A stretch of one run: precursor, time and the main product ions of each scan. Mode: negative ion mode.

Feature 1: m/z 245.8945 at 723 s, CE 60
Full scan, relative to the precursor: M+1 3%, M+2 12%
91.9198 13,
63.9912 11,
61.9869 999

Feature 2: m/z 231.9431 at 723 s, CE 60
99.9241 12,
61.9869 999

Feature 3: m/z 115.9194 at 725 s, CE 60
115.9195 103,
100.9245 80,
99.9244 999

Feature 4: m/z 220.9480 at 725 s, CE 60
170.1860 237,
124.9610 272,
104.9959 258,
100.0574 235,
61.9870 999

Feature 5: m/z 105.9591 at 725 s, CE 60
105.9591 999,
69.2928 18,
65.3663 18,
65.0131 45

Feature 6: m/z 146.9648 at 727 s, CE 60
92.3416 13,
61.9869 999

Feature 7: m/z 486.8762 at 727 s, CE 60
478.4497 999,
474.9659 969,
389.4539 910,
312.7906 910,
291.1742 923,
245.8536 970,
236.2643 867,
128.9713 822

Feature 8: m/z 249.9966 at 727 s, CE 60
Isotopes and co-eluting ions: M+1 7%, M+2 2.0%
161.0301 85,
151.4731 85,
99.7570 91,
71.1362 79,
69.4644 71,
64.5988 77,
61.9870 999,
56.8358 77,
53.6593 70

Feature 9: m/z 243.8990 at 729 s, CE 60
119.9227 23,
89.9244 23,
61.9869 999

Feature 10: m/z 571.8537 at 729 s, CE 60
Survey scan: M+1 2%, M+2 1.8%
439.9199 878,
312.2558 999,
311.0930 803,
247.0586 917,
219.9660 875,
95.9038 792

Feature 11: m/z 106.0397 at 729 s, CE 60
82.9718 194,
77.0831 151,
65.0130 999,
64.0178 201,
64.0051 193

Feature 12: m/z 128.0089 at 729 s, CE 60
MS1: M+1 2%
110.0862 557,
99.9248 999,
63.0645 471

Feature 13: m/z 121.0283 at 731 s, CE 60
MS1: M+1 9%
88.6598 623,
85.2195 734,
82.0648 682,
80.6572 617,
65.9970 999,
62.5488 607,
61.9865 590

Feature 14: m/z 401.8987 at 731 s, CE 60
380.8402 13,
163.7508 11,
78.5033 10,
61.9869 999

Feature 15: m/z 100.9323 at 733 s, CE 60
100.9594 34,
100.9321 64,
100.9245 82,
99.9244 999

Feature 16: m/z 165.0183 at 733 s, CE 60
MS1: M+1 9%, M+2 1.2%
121.0283 92,
119.9894 48,
117.9178 84,
109.8764 56,
104.0856 55,
89.9244 108,
66.0083 999

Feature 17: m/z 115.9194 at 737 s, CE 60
115.9194 131,
100.9246 77,
99.9244 999

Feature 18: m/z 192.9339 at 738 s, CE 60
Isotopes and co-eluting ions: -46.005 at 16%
99.9245 336,
97.9446 193,
66.9315 180,
65.9970 999,
55.0264 167

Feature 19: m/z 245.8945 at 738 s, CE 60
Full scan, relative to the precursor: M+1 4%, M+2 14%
121.9178 13,
91.9197 24,
61.9869 999

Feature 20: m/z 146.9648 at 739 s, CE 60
61.9869 999

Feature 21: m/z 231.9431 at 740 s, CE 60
61.9869 999

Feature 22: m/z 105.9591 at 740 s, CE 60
105.9591 999,
76.0489 13,
71.0280 15,
65.0131 37,
64.0052 27,
54.9773 12

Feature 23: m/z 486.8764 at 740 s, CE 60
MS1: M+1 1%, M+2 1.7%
324.5257 892,
93.2070 999,
84.7149 897,
74.7854 949,
71.0966 990

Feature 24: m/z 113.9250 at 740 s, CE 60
113.9249 220,
97.9299 999

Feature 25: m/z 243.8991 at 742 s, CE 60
119.9224 13,
89.9242 13,
61.9869 999

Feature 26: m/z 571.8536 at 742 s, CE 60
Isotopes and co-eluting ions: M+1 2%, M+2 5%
539.6375 999,
521.6568 855,
521.1945 892,
409.4120 826,
187.1830 764,
140.8454 732,
115.8717 670

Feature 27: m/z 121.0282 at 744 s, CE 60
85.0011 812,
65.9970 999,
61.9869 856,
50.0379 690

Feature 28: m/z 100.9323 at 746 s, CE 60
100.9595 75,
100.9322 67,
100.9245 87,
99.9244 999

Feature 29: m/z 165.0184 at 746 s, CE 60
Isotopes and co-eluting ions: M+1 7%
133.9522 43,
92.7968 50,
92.3451 77,
92.3401 77,
68.3528 40,
66.0083 999,
59.2672 43

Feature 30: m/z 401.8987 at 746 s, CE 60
355.1294 15,
149.9757 13,
139.0207 14,
132.1745 12,
61.9869 999

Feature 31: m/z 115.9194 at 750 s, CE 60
115.9193 124,
100.9246 63,
99.9244 999

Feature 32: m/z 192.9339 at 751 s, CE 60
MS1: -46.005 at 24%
173.8071 185,
99.9245 310,
78.0225 143,
65.9970 999,
65.0130 195

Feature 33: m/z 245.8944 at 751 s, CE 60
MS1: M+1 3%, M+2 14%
121.9177 25,
91.9199 12,
63.9911 11,
61.9869 999

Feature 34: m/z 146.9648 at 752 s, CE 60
61.9869 999

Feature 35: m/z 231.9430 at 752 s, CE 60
116.9199 15,
99.9243 11,
61.9869 999

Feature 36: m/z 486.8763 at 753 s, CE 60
456.5258 999,
315.8668 927,
250.5772 877,
241.6806 845,
144.5224 907,
128.5048 847,
92.2307 764

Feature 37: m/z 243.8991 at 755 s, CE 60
119.9229 12,
89.9244 30,
61.9869 999

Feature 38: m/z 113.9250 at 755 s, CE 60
113.9249 200,
97.9299 999

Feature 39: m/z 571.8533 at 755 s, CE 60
435.1706 946,
391.1876 867,
153.1777 999,
114.1094 846

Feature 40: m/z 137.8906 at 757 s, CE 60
137.8907 113,
101.9228 97,
100.9244 331,
99.9244 999,
94.0361 57,
93.0333 415,
83.9898 51,
54.9054 47

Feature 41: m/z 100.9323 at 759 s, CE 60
100.9595 132,
100.9322 92,
100.9245 79,
99.9244 999

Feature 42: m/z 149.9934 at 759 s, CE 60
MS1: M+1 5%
118.8983 999,
100.7026 595,
92.3425 697,
92.2980 632,
63.9911 644,
50.2602 492,
50.0604 496

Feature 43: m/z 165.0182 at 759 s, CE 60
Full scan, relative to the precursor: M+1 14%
115.0270 70,
92.3441 111,
92.3395 96,
76.5849 87,
66.0083 999,
54.1222 60,
50.4121 67

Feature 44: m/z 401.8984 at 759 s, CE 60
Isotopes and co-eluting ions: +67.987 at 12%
367.7347 20,
367.4308 18,
270.1771 19,
126.0280 17,
87.9233 17,
61.9869 999

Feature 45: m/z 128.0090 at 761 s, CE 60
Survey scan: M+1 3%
111.1947 236,
99.9243 999,
69.8829 246,
65.9561 209,
56.2322 219,
54.5404 236

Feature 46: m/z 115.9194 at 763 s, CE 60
115.9193 119,
100.9245 86,
99.9244 999

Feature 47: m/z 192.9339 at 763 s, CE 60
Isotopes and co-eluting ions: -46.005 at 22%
158.3890 189,
109.9321 280,
99.9243 787,
95.5380 199,
92.3410 387,
78.4811 191,
78.4211 181,
65.9970 999,
58.8211 174

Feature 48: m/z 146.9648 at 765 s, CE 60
117.9180 12,
101.9233 11,
61.9869 999

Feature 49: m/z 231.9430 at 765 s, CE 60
151.1904 12,
134.8941 14,
132.8993 12,
117.9180 16,
116.9193 18,
101.9320 15,
99.9241 20,
61.9869 999

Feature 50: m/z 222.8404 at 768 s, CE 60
100.9246 45,
99.9244 999,
92.3412 170,
67.1629 26,
63.5587 35,
58.8710 37,
50.8444 27,
50.3407 25

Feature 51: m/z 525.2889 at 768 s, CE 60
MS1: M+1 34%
253.8846 139,
160.1483 124,
149.0594 479,
79.9559 999

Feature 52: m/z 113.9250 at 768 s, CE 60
113.9249 246,
97.9299 999,
92.3429 11

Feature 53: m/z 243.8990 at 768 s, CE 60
141.7532 58,
115.7484 57,
104.3436 46,
99.9245 364,
71.4305 50,
67.3321 42,
63.3027 43,
61.9869 999,
56.5320 39,
55.0798 42,
52.5352 48

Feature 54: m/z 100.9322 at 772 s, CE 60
100.9595 79,
100.9322 79,
100.9246 76,
99.9244 999

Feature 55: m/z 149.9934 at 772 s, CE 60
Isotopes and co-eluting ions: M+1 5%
136.8492 842,
121.8287 963,
118.8981 999,
92.3408 908,
67.3537 708,
61.1172 713,
60.3657 737,
59.1856 714,
54.0389 691

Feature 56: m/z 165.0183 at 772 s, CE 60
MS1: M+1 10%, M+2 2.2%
66.7183 194,
66.0082 999,
58.2451 179

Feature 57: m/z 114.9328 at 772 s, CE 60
99.9244 999,
97.9301 32

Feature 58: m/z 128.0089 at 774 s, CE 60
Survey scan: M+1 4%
111.5922 215,
99.9244 999,
54.2610 169,
52.0356 176

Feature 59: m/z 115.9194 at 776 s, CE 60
115.9194 123,
100.9245 79,
99.9244 999

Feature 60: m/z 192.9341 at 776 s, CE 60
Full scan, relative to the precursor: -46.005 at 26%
166.1026 105,
99.9243 648,
65.9971 999,
65.0131 107,
54.0831 101,
51.9519 105

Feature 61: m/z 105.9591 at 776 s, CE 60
105.9590 999,
65.0131 407,
64.0178 96,
64.0049 58

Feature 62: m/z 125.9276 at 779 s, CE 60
125.9283 271,
105.1127 100,
99.9246 999,
74.0089 92

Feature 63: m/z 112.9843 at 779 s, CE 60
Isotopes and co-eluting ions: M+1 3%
97.9299 999,
75.0358 11

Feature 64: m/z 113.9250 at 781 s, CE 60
113.9249 232,
97.9299 999

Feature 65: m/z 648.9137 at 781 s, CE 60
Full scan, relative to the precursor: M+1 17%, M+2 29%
215.3914 151,
200.1374 163,
99.4024 152,
92.3436 999,
78.0931 124,
54.4629 116,
53.1379 123,
52.9757 130,
50.5182 127

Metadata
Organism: Rattus norvegicus
Instrument: Thermo Q Exactive Orbitrap
Time: 2 weeks
Health: CCl4-induced liver fibrosis
Treatment: normal saline (CCl4 model control)
Material: feces
This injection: chromatography: Reversed phase; ACQUITY UPLC HSS T3 (100 x 2.1mm, 1.8um)
Study: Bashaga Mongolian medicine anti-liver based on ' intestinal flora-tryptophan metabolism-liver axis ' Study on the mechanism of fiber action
